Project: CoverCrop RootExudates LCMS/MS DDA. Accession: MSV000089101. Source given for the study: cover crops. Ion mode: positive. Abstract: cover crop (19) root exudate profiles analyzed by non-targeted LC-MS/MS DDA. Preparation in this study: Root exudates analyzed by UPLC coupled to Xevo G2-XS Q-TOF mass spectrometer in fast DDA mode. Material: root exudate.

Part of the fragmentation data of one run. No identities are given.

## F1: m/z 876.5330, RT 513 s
<peaks>
876.531: 1000
860.503: 80
859.530: 67
859.501: 137
855.093: 30
787.731: 31
429.189: 32
313.182: 62
269.164: 35
269.152: 61
267.193: 38
258.168: 34
221.136: 41
177.114: 75
133.087: 121
131.068: 35
105.074: 55
89.061: 61
</peaks>

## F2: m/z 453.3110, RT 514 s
<peaks>
436.328: 227
435.328: 700
417.316: 235
233.163: 370
233.153: 1000
201.165: 490
199.159: 200
197.134: 194
189.165: 533
187.143: 374
175.147: 288
173.134: 587
171.117: 269
161.136: 253
159.119: 438
157.100: 277
145.103: 536
119.083: 270
</peaks>

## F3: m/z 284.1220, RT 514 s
<peaks>
267.114: 268
255.188: 258
243.181: 258
213.155: 443
183.062: 289
171.109: 320
165.053: 258
145.043: 268
144.080: 268
136.121: 268
132.071: 309
127.067: 309
123.065: 340
117.073: 412
106.039: 340
105.033: 1000
99.043: 299
77.041: 443
</peaks>

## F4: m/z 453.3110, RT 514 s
<peaks>
436.330: 183
435.326: 650
417.314: 290
233.165: 330
233.154: 1000
215.179: 192
211.149: 267
201.166: 281
189.163: 617
187.149: 244
185.139: 184
185.132: 312
175.148: 241
173.136: 537
171.119: 256
159.115: 253
145.103: 202
119.085: 235
</peaks>

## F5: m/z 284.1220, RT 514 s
<peaks>
279.007: 370
266.190: 348
255.207: 293
255.193: 489
238.148: 685
223.112: 304
213.154: 1000
212.142: 304
207.106: 511
196.125: 957
186.139: 435
183.126: 609
182.095: 402
163.052: 467
159.041: 359
150.100: 315
130.062: 283
106.040: 674
</peaks>

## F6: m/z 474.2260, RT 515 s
<peaks>
451.190: 494
435.265: 470
394.118: 410
392.159: 386
387.013: 1000
375.253: 542
375.228: 410
355.238: 446
351.131: 458
342.210: 374
337.127: 410
329.221: 590
290.104: 361
237.153: 446
211.069: 530
186.091: 518
167.111: 506
127.117: 747
</peaks>

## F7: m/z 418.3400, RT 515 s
<peaks>
418.338: 101
401.165: 96
377.219: 77
292.213: 70
282.178: 82
277.147: 273
264.131: 111
263.138: 92
263.127: 309
255.189: 117
232.108: 129
231.100: 64
220.179: 215
219.176: 1000
203.111: 359
175.104: 66
159.119: 55
150.141: 58
</peaks>

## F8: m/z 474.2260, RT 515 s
<peaks>
457.264: 377
435.342: 594
431.323: 362
403.216: 348
392.124: 1000
371.197: 565
352.105: 464
319.150: 783
291.139: 377
282.242: 391
246.156: 449
243.167: 333
208.053: 377
195.081: 464
153.099: 435
152.107: 348
111.074: 826
105.064: 420
</peaks>

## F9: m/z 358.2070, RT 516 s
<peaks>
340.313: 425
317.243: 433
317.207: 1000
317.158: 310
271.207: 699
269.265: 257
269.252: 301
268.168: 265
233.117: 257
231.180: 292
215.144: 637
195.149: 292
189.124: 239
163.114: 292
145.101: 319
120.092: 248
119.089: 274
94.076: 248
</peaks>

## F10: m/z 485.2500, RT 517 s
<peaks>
447.260: 734
421.315: 571
395.187: 489
363.133: 750
360.687: 571
344.824: 473
323.258: 473
249.183: 636
226.131: 538
193.090: 489
171.009: 506
165.099: 783
159.129: 555
149.963: 555
149.027: 473
105.072: 1000
89.061: 799
79.056: 506
</peaks>

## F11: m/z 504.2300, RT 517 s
<peaks>
427.242: 219
395.200: 232
364.182: 321
363.190: 739
363.175: 544
335.198: 320
331.150: 298
303.162: 1000
285.154: 171
275.164: 422
271.143: 221
257.150: 130
167.110: 140
131.076: 140
124.080: 143
121.068: 432
105.076: 343
105.067: 244
</peaks>

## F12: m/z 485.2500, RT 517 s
<peaks>
468.296: 462
425.304: 451
405.111: 462
402.265: 286
399.257: 297
341.138: 451
312.081: 615
267.174: 429
259.136: 341
256.006: 308
210.112: 275
203.059: 539
202.157: 429
153.117: 670
127.047: 275
121.062: 330
105.067: 1000
100.085: 308
</peaks>

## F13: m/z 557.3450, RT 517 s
<peaks>
540.580: 1000
535.762: 750
534.238: 406
526.767: 859
526.249: 453
513.741: 719
507.817: 437
483.841: 422
347.183: 922
314.178: 531
261.133: 578
259.122: 437
245.131: 437
229.163: 828
221.097: 406
220.136: 453
168.138: 391
152.113: 406
</peaks>

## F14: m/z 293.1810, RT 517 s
<peaks>
276.110: 229
276.097: 583
209.160: 155
163.114: 167
151.109: 271
149.095: 185
133.101: 220
131.085: 309
119.085: 183
117.075: 199
107.085: 277
105.071: 364
96.053: 150
95.048: 1000
93.075: 210
91.065: 169
91.057: 212
79.059: 147
</peaks>

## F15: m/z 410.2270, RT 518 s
<peaks>
393.230: 239
370.178: 266
350.157: 239
346.284: 328
329.138: 540
329.121: 248
328.157: 1000
320.159: 239
283.109: 248
276.224: 469
182.043: 248
155.989: 328
136.127: 460
133.041: 283
125.975: 248
121.111: 602
105.081: 434
82.071: 283
</peaks>

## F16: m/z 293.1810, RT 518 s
<peaks>
276.097: 974
212.091: 157
160.092: 187
152.118: 286
151.117: 172
151.109: 264
135.116: 187
131.096: 182
131.087: 193
129.076: 193
119.085: 164
107.089: 144
107.052: 230
96.059: 292
95.084: 419
95.051: 1000
95.046: 293
93.070: 230
</peaks>

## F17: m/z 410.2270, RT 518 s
<peaks>
393.336: 352
371.205: 398
343.128: 432
329.152: 364
329.127: 674
313.238: 443
306.236: 330
286.953: 1000
257.018: 341
201.124: 341
199.154: 375
192.183: 375
189.171: 318
182.051: 375
165.175: 523
123.116: 455
117.080: 591
109.102: 318
</peaks>

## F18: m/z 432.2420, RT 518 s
<peaks>
392.299: 214
391.231: 150
356.091: 376
352.084: 260
309.269: 162
287.208: 243
225.089: 162
223.129: 208
198.137: 150
184.071: 208
166.117: 162
163.072: 231
162.095: 196
121.102: 191
103.049: 306
98.992: 196
98.984: 1000
75.002: 266
</peaks>

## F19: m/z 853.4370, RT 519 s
<peaks>
853.439: 1000
848.466: 17
813.215: 15
812.965: 17
810.964: 33
778.913: 33
755.417: 19
749.849: 29
734.878: 16
698.309: 17
589.220: 17
585.292: 15
386.048: 22
306.134: 20
262.121: 25
245.140: 19
157.052: 15
121.058: 19
</peaks>

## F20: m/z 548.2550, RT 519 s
<peaks>
520.762: 560
520.333: 797
519.283: 593
513.337: 526
509.552: 949
467.060: 1000
408.287: 627
385.661: 560
365.209: 458
347.193: 678
305.185: 509
270.204: 560
250.185: 611
238.109: 509
227.123: 475
194.198: 492
133.085: 814
121.104: 678
</peaks>

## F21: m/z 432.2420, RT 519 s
<peaks>
393.123: 164
391.117: 124
313.130: 208
270.147: 133
268.143: 177
267.147: 212
234.146: 137
233.072: 119
229.070: 124
221.164: 137
210.949: 133
208.963: 128
175.118: 274
121.105: 190
107.083: 194
98.992: 428
98.984: 1000
77.038: 110
</peaks>

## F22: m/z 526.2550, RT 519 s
<peaks>
509.379: 147
486.349: 117
485.375: 261
485.339: 215
430.337: 104
300.189: 104
275.171: 107
269.147: 129
165.089: 129
146.094: 104
133.091: 190
133.084: 249
124.092: 107
124.076: 169
121.061: 144
105.072: 1000
103.058: 104
89.063: 540
</peaks>

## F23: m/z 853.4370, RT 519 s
<peaks>
853.438: 1000
846.420: 62
807.394: 44
780.367: 32
773.004: 147
772.293: 32
772.174: 36
755.033: 73
701.367: 55
627.332: 36
594.767: 41
586.893: 33
576.356: 90
563.303: 32
495.047: 32
447.717: 42
285.067: 33
195.087: 36
</peaks>

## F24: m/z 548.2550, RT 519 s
<peaks>
548.249: 556
540.808: 736
539.571: 458
507.318: 389
487.909: 417
469.418: 472
468.083: 347
460.715: 458
454.140: 347
438.198: 570
419.232: 403
405.150: 514
343.193: 361
314.296: 556
268.220: 375
189.049: 417
177.116: 333
105.069: 1000
</peaks>

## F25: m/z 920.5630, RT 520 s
<peaks>
920.556: 1000
904.567: 47
904.530: 75
903.527: 216
622.368: 16
622.274: 17
401.234: 27
314.159: 30
313.192: 50
269.160: 22
265.168: 17
219.118: 17
177.116: 19
133.090: 28
133.085: 73
121.065: 21
105.071: 20
89.061: 38
</peaks>

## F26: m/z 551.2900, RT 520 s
<peaks>
551.295: 482
529.292: 220
511.342: 262
502.799: 232
375.205: 257
333.181: 216
256.134: 315
254.071: 216
248.133: 293
226.118: 305
188.098: 224
184.084: 303
177.112: 286
166.095: 502
144.077: 648
133.086: 359
105.069: 1000
79.064: 262
</peaks>

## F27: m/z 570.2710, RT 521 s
<peaks>
529.361: 382
526.264: 368
512.276: 395
511.237: 368
469.073: 408
454.359: 895
420.186: 645
410.258: 763
343.145: 460
336.264: 316
299.092: 329
281.181: 500
225.120: 316
183.180: 960
146.100: 408
133.084: 540
105.072: 368
89.063: 1000
</peaks>

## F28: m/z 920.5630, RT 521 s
<peaks>
920.560: 1000
905.554: 16
904.529: 73
903.579: 15
903.534: 136
734.687: 17
445.260: 16
313.182: 19
270.155: 18
269.152: 27
265.164: 26
255.158: 15
223.110: 16
177.113: 51
133.086: 55
131.069: 15
121.066: 22
87.047: 16
</peaks>

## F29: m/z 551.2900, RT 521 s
<peaks>
551.291: 1000
519.292: 279
495.263: 168
486.256: 237
463.240: 175
363.193: 178
345.124: 154
270.190: 227
270.147: 171
256.145: 346
226.117: 164
225.130: 227
204.107: 234
182.095: 178
144.081: 182
121.065: 157
105.076: 156
105.072: 380
</peaks>

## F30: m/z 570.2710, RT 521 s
<peaks>
511.680: 412
508.394: 412
466.228: 471
442.357: 588
428.231: 485
400.224: 441
357.352: 502
343.139: 1000
291.107: 485
289.210: 824
285.149: 515
282.291: 699
225.136: 397
225.123: 618
140.085: 544
133.090: 618
105.076: 471
102.070: 824
</peaks>

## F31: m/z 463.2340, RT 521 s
<peaks>
423.239: 103
409.246: 112
408.956: 120
397.197: 149
349.191: 103
341.111: 207
341.098: 103
340.121: 149
337.815: 123
255.163: 95
239.171: 123
215.156: 123
188.107: 97
147.083: 189
133.087: 195
114.080: 120
105.073: 1000
103.053: 132
</peaks>

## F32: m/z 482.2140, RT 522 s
<peaks>
465.262: 414
451.273: 646
408.321: 475
401.121: 818
388.085: 404
351.255: 384
343.140: 391
331.055: 444
299.122: 565
269.166: 465
215.088: 414
175.098: 414
157.103: 444
145.066: 697
133.084: 1000
121.071: 984
105.077: 768
105.071: 858
</peaks>

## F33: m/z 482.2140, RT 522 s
<peaks>
480.187: 232
442.281: 216
425.277: 299
425.229: 255
353.189: 221
343.142: 310
295.167: 227
231.099: 249
225.143: 266
165.091: 221
147.080: 244
121.073: 531
121.064: 758
119.084: 330
119.022: 409
105.070: 1000
105.063: 350
89.060: 880
</peaks>

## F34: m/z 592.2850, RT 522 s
<peaks>
573.798: 402
570.297: 385
448.930: 282
363.776: 479
357.178: 342
315.174: 282
295.199: 316
289.141: 282
269.151: 350
229.172: 1000
181.162: 299
177.109: 385
175.092: 342
168.109: 581
133.085: 701
105.072: 384
99.083: 333
89.062: 479
</peaks>

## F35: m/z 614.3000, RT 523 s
<peaks>
605.321: 333
592.795: 734
592.300: 895
584.821: 628
570.292: 314
530.248: 333
518.781: 381
464.202: 410
444.222: 343
400.204: 324
301.160: 286
295.199: 391
268.243: 705
227.059: 619
183.174: 1000
127.073: 305
117.089: 352
115.080: 734
</peaks>

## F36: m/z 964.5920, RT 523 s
<peaks>
964.585: 1000
959.957: 33
948.583: 21
948.546: 62
947.601: 50
947.562: 110
693.467: 18
638.597: 22
621.372: 20
353.226: 17
309.192: 21
269.154: 25
221.138: 16
219.128: 16
177.119: 17
133.084: 67
121.067: 19
89.061: 31
</peaks>

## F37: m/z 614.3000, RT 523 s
<peaks>
596.351: 465
592.296: 1000
585.329: 989
584.314: 407
573.192: 349
544.381: 488
462.883: 442
438.179: 360
418.201: 395
397.207: 337
307.244: 430
259.208: 384
226.133: 326
175.131: 419
133.089: 349
115.074: 430
105.070: 837
89.062: 581
</peaks>

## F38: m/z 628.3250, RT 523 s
<peaks>
628.340: 1000
</peaks>

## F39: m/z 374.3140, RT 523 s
<peaks>
348.098: 100
339.191: 95
333.189: 151
317.218: 86
315.190: 108
292.218: 84
271.210: 91
268.300: 903
241.265: 80
240.271: 1000
240.258: 296
237.096: 153
234.042: 86
161.046: 93
133.076: 108
133.065: 464
120.053: 84
105.072: 642
</peaks>

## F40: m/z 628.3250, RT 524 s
<peaks>
628.341: 1000
</peaks>

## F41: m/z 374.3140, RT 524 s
<peaks>
317.214: 167
314.249: 189
310.186: 200
292.226: 267
292.165: 129
276.204: 251
275.126: 142
269.299: 246
268.319: 226
268.299: 923
240.279: 686
240.267: 1000
237.156: 129
231.038: 125
204.140: 155
195.152: 125
133.069: 577
133.063: 200
</peaks>

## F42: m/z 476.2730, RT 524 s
<peaks>
423.853: 451
423.262: 422
417.237: 620
400.328: 465
359.224: 451
351.223: 422
321.176: 493
293.244: 451
276.134: 535
259.143: 394
246.994: 408
240.869: 521
214.059: 788
214.047: 535
197.052: 845
181.020: 451
177.022: 422
107.075: 1000
</peaks>

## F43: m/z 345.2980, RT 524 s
<peaks>
264.254: 105
263.248: 897
182.174: 70
181.170: 1000
</peaks>

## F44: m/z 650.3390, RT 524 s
<peaks>
83.087: 1000
</peaks>

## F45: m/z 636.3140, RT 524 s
<peaks>
599.348: 326
597.242: 337
577.361: 371
539.321: 528
531.260: 494
476.306: 337
447.096: 393
326.114: 382
322.260: 371
269.150: 404
267.168: 303
225.125: 326
133.090: 1000
123.050: 438
117.087: 292
105.069: 427
91.057: 404
89.060: 506
</peaks>

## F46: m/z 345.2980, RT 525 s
<peaks>
264.251: 94
263.249: 921
182.174: 71
181.170: 1000
</peaks>

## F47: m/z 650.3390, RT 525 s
<peaks>
280.154: 1000
</peaks>

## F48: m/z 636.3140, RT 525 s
<peaks>
634.319: 533
634.256: 533
616.660: 450
601.275: 667
596.810: 667
474.284: 450
459.289: 650
390.066: 517
313.185: 550
253.154: 450
221.121: 600
195.095: 500
177.122: 483
165.024: 800
133.085: 1000
105.076: 450
102.076: 550
90.071: 567
</peaks>

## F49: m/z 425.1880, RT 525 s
<peaks>
408.240: 23
407.256: 26
385.155: 41
384.194: 41
384.147: 23
344.140: 112
343.132: 1000
283.182: 23
224.110: 30
223.088: 34
211.096: 49
210.088: 294
203.150: 32
138.070: 33
138.062: 38
123.042: 100
110.044: 63
110.033: 163
</peaks>

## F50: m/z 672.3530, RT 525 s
<peaks>
654.410: 439
633.300: 281
631.329: 431
603.312: 295
591.000: 554
579.325: 266
519.225: 281
511.358: 367
479.730: 424
476.397: 662
412.283: 316
353.160: 525
353.142: 1000
344.131: 273
343.136: 808
302.211: 647
175.151: 273
</peaks>

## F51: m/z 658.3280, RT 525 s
<peaks>
658.329: 1000
646.428: 51
641.335: 55
598.360: 70
577.331: 86
576.307: 51
569.377: 51
508.298: 65
502.506: 81
378.233: 54
344.139: 284
344.129: 129
343.150: 89
343.133: 231
339.258: 91
251.144: 51
220.036: 55
89.068: 80
</peaks>

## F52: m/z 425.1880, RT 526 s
<peaks>
384.158: 40
344.149: 51
344.134: 129
343.132: 1000
210.088: 108
110.036: 92
</peaks>

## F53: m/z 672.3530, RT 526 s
<peaks>
654.409: 219
635.511: 209
567.983: 265
527.256: 299
501.557: 237
453.917: 331
359.163: 203
353.155: 476
353.134: 615
351.278: 265
343.136: 1000
343.125: 343
193.126: 209
</peaks>

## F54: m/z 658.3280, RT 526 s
<peaks>
614.429: 66
504.108: 76
499.325: 102
498.792: 54
345.127: 541
344.146: 308
344.133: 1000
343.142: 479
343.131: 681
343.114: 109
306.221: 62
305.138: 74
259.149: 76
244.211: 74
198.192: 56
177.114: 102
133.089: 133
94.074: 54
</peaks>

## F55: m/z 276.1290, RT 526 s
<peaks>
262.140: 79
261.137: 1000
261.079: 28
260.130: 888
246.125: 40
246.111: 105
221.109: 25
221.097: 23
220.097: 441
203.132: 255
202.124: 792
201.113: 23
188.080: 24
188.069: 49
187.095: 25
160.079: 69
147.067: 29
146.060: 322
</peaks>

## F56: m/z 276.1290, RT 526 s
<peaks>
262.142: 113
261.136: 1000
261.078: 25
260.128: 783
246.113: 175
221.102: 53
220.106: 140
220.095: 324
203.129: 324
202.124: 792
189.075: 21
188.070: 36
186.091: 35
172.077: 24
160.074: 76
147.062: 23
146.060: 292
</peaks>

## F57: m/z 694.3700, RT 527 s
<peaks>
694.380: 1000
677.383: 5
635.395: 5
613.809: 7
570.827: 5
375.076: 5
360.117: 5
</peaks>

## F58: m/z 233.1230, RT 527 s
<peaks>
218.125: 144
218.107: 65
218.096: 68
217.123: 191
204.108: 181
204.087: 132
203.122: 638
203.105: 1000
175.082: 94
175.072: 149
173.101: 88
158.044: 86
149.044: 367
133.066: 176
119.044: 106
115.058: 108
91.056: 72
77.043: 74
</peaks>

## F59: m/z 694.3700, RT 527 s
<peaks>
669.360: 741
657.979: 638
651.715: 603
637.292: 759
636.328: 724
617.364: 689
593.030: 707
589.429: 914
502.818: 879
490.253: 793
482.270: 655
420.213: 586
393.222: 1000
375.081: 861
335.173: 569
305.159: 896
117.073: 655
105.072: 724
</peaks>

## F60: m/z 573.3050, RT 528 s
<peaks>
533.290: 191
474.787: 198
447.236: 135
401.237: 198
365.195: 176
363.179: 161
338.167: 168
259.123: 180
251.145: 213
212.115: 138
149.097: 187
147.079: 551
144.077: 423
121.073: 148
121.065: 671
105.072: 1000
91.058: 206
89.063: 344
</peaks>

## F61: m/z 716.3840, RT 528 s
<peaks>
716.393: 1000
709.354: 9
703.414: 7
699.885: 22
671.303: 6
657.364: 14
653.949: 9
652.371: 7
635.292: 11
598.885: 6
567.427: 6
509.287: 7
497.245: 10
321.733: 6
270.164: 8
270.138: 8
135.100: 7
116.069: 8
</peaks>

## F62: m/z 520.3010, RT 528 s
<peaks>
474.297: 271
463.184: 218
460.255: 271
459.446: 248
398.106: 421
397.084: 286
393.286: 368
346.166: 256
343.121: 316
314.180: 211
279.215: 301
279.202: 271
255.113: 301
233.098: 248
184.083: 457
184.072: 406
101.066: 256
87.049: 1000
</peaks>

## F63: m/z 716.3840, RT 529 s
<peaks>
716.394: 1000
714.356: 12
699.493: 13
621.290: 13
618.280: 13
531.057: 28
471.575: 14
419.240: 19
401.089: 13
358.885: 24
317.830: 13
304.209: 13
265.115: 18
265.102: 32
254.139: 13
188.101: 13
161.102: 12
102.068: 18
</peaks>

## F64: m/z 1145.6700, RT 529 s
<peaks>
1129.270: 143
1105.066: 200
1078.517: 164
1073.018: 143
1040.163: 150
1029.246: 200
1001.166: 143
993.907: 236
984.840: 143
959.518: 143
922.493: 1000
888.232: 157
876.598: 164
846.523: 136
784.548: 136
735.397: 179
654.703: 378
633.229: 157
</peaks>

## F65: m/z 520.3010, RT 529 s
<peaks>
456.257: 245
447.261: 264
420.895: 236
414.318: 264
410.235: 660
368.055: 302
339.714: 462
331.105: 264
327.177: 311
271.120: 481
253.066: 264
245.074: 368
184.069: 343
144.079: 340
123.047: 245
105.069: 274
96.924: 264
89.059: 1000
</peaks>

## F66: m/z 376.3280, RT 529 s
<peaks>
337.194: 89
336.256: 113
334.837: 92
315.167: 104
300.151: 150
295.223: 220
294.833: 89
284.305: 343
284.238: 86
268.298: 370
266.278: 86
235.094: 101
213.129: 95
181.147: 141
139.916: 101
91.062: 529
91.053: 1000
58.064: 174
</peaks>

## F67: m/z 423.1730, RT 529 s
<peaks>
405.211: 585
383.223: 642
379.685: 774
379.217: 642
350.192: 774
336.303: 566
321.158: 566
296.168: 585
293.903: 1000
221.167: 604
208.169: 698
207.186: 812
191.111: 717
189.174: 585
171.984: 679
168.049: 1000
119.090: 566
105.070: 850
</peaks>

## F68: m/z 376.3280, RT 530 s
<peaks>
362.868: 181
336.187: 157
335.200: 293
284.299: 252
277.191: 186
269.309: 202
268.300: 701
254.030: 148
235.102: 248
232.987: 136
229.180: 136
136.112: 223
125.022: 136
105.074: 136
97.100: 132
91.058: 629
91.052: 1000
58.067: 272
</peaks>

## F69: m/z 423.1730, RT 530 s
<peaks>
395.171: 478
367.135: 467
341.171: 545
314.221: 778
296.224: 345
259.167: 1000
249.109: 511
221.086: 356
210.084: 633
209.120: 367
199.151: 333
189.163: 508
181.047: 345
168.036: 456
133.095: 422
123.119: 533
122.063: 567
79.053: 489
</peaks>

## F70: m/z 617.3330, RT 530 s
<peaks>
617.336: 1000
609.867: 133
588.947: 117
469.236: 139
386.470: 163
380.217: 108
341.205: 136
263.208: 117
211.124: 163
182.095: 114
177.109: 111
166.085: 145
144.075: 274
133.087: 136
130.085: 120
105.074: 123
105.064: 130
89.060: 123
</peaks>

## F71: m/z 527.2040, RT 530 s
<peaks>
492.327: 500
487.296: 833
478.140: 562
470.212: 562
467.278: 771
464.853: 562
441.751: 500
441.040: 521
429.119: 479
411.274: 500
353.295: 980
282.197: 1000
261.076: 625
216.130: 542
164.075: 500
136.041: 583
122.101: 750
105.082: 604
</peaks>

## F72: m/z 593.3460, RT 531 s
<peaks>
575.273: 453
552.299: 490
534.728: 811
533.340: 434
505.256: 528
481.770: 658
453.832: 528
435.253: 566
415.245: 434
386.222: 1000
367.997: 453
345.062: 434
311.197: 830
296.082: 490
266.230: 490
226.180: 509
216.079: 434
140.067: 472
</peaks>

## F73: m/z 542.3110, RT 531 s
<peaks>
500.377: 357
484.270: 345
479.209: 753
465.251: 421
395.095: 421
386.960: 332
386.211: 792
366.296: 319
357.145: 447
348.297: 319
321.146: 357
300.278: 1000
278.712: 472
211.081: 345
128.070: 523
117.099: 702
89.065: 587
59.051: 345
</peaks>

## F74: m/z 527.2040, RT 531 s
<peaks>
517.558: 657
505.965: 508
483.375: 761
483.338: 746
465.280: 433
411.375: 567
408.740: 508
382.274: 418
335.174: 508
327.163: 866
281.099: 522
278.052: 463
242.161: 493
239.196: 955
222.163: 1000
196.106: 687
181.025: 926
89.062: 582
</peaks>
